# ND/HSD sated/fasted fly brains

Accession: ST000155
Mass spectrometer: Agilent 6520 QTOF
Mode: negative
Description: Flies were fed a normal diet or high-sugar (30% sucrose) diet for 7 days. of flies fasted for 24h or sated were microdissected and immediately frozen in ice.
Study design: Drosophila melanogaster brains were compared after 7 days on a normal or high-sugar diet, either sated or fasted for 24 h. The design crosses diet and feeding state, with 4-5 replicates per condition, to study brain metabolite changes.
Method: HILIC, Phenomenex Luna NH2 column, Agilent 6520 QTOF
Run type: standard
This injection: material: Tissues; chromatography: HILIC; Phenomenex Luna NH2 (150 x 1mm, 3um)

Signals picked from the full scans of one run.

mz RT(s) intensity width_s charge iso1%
210.923 44 2.0e3 31 - -
210.924 79 2.5e3 41 - -
255.232 79 2.4e3 26 1 22
248.972 99 3.0e3 37 - -
336.327 101 2.0e4 10 1 30
396.347 101 3.1e3 10 1 31
366.337 102 4.4e3 9 - -
402.313 102 3.8e3 9 1 36
242.176 102 3.7e3 10 1 13
157.123 102 3.3e3 14 - -
426.358 103 1.3e4 9 1 30
59.015 103 4.5e3 48 - -
286.910 109 6.0e3 10 1 18
247.043 110 4.0e3 17 1 17
286.912 111 5.6e3 19 - -
249.033 111 2.0e3 12 - -
232.924 112 1.4e4 18 - -
208.934 112 3.6e3 17 - -
288.909 112 2.9e3 11 - -
210.926 112 2.8e3 14 - -
174.955 112 2.0e3 88 - -
325.020 112 1.9e3 13 - -
234.923 112 1.9e3 19 - -
310.902 113 2.5e3 16 1 21
194.938 113 2.0e3 10 - -
233.924 114 2.5e3 16 - -
364.889 115 1.9e3 16 1 28
194.938 121 2.5e3 17 - -
116.962 121 2.4e3 27 - -
253.092 130 2.8e3 30 - -
366.337 131 5.9e3 31 1 28
336.327 134 4.5e4 24 - -
308.295 134 2.7e3 20 - -
337.330 137 1.1e4 24 - -
356.332 137 2.9e3 22 1 26
186.973 146 5.9e3 13 1 16
168.962 146 2.6e3 13 - -
143.107 146 2.1e3 22 - -
173.957 148 4.4e3 13 - -
205.159 148 2.0e3 15 - -
136.936 149 8.3e3 14 - -
232.924 149 5.5e3 12 1 18
174.955 149 3.4e3 14 - -
966.001 150 5.9e4 15 - -
172.957 150 4.1e4 13 - -
154.947 150 3.1e4 13 - -
119.036 150 2.2e4 19 - -
1001.919 150 1.7e4 19 - -
982.992 150 1.7e4 17 1 20
999.921 150 1.6e4 23 - -
1040.038 150 1.3e4 38 - -
957.970 150 1.2e4 16 1 20
956.974 150 7.2e3 16 - -
1033.988 150 6.6e3 24 - -
705.991 150 5.0e3 24 1 21
1015.985 150 4.6e3 16 - -
155.946 150 3.5e3 14 - -
156.945 150 3.0e3 12 - -
310.901 150 2.5e3 11 1 23
727.994 150 2.0e3 15 - -
150.934 151 2.5e3 29 - -
1000.924 153 3.7e3 19 - -
336.898 153 3.6e3 12 1 27
1002.922 153 3.1e3 28 1 22
258.921 153 2.6e3 14 - -
966.998 154 6.4e4 16 1 20
955.972 154 3.3e4 16 - -
996.011 154 1.8e4 21 1 23
292.890 154 5.6e3 11 - -
248.974 154 2.0e3 21 - -
235.181 155 4.7e3 6 - -
1041.041 155 3.6e3 45 1 26
283.083 156 2.8e3 12 1 22
393.096 156 2.3e3 13 1 30
233.154 157 8.6e3 4 - -
357.120 157 4.0e3 7 1 23
411.107 176 6.5e3 22 1 27
255.088 179 1.4e4 22 1 19
375.130 179 9.2e3 24 1 22
413.104 180 2.6e3 22 1 21
421.226 231 7.3e3 13 1 24
134.047 238 3.9e3 26 - -
293.179 243 4.3e3 13 1 19
426.129 251 6.2e3 62 - -
101.025 251 3.1e3 65 - -
427.126 254 2.7e4 60 1 21
313.040 257 9.8e3 79 - -
209.067 257 8.8e3 79 - -
265.148 257 6.4e3 14 1 21
429.126 257 2.8e3 72 - -
325.184 261 5.2e3 16 1 23
59.015 265 4.1e3 73 - -
245.043 266 5.1e4 75 1 9
248.972 266 4.5e3 125 - -
241.073 267 2.8e4 22 1 16
312.044 267 2.6e3 77 - -
89.025 270 2.4e3 68 - -
311.168 272 4.5e3 18 - -
391.017 275 9.0e3 108 - -
392.018 282 2.1e3 108 - -
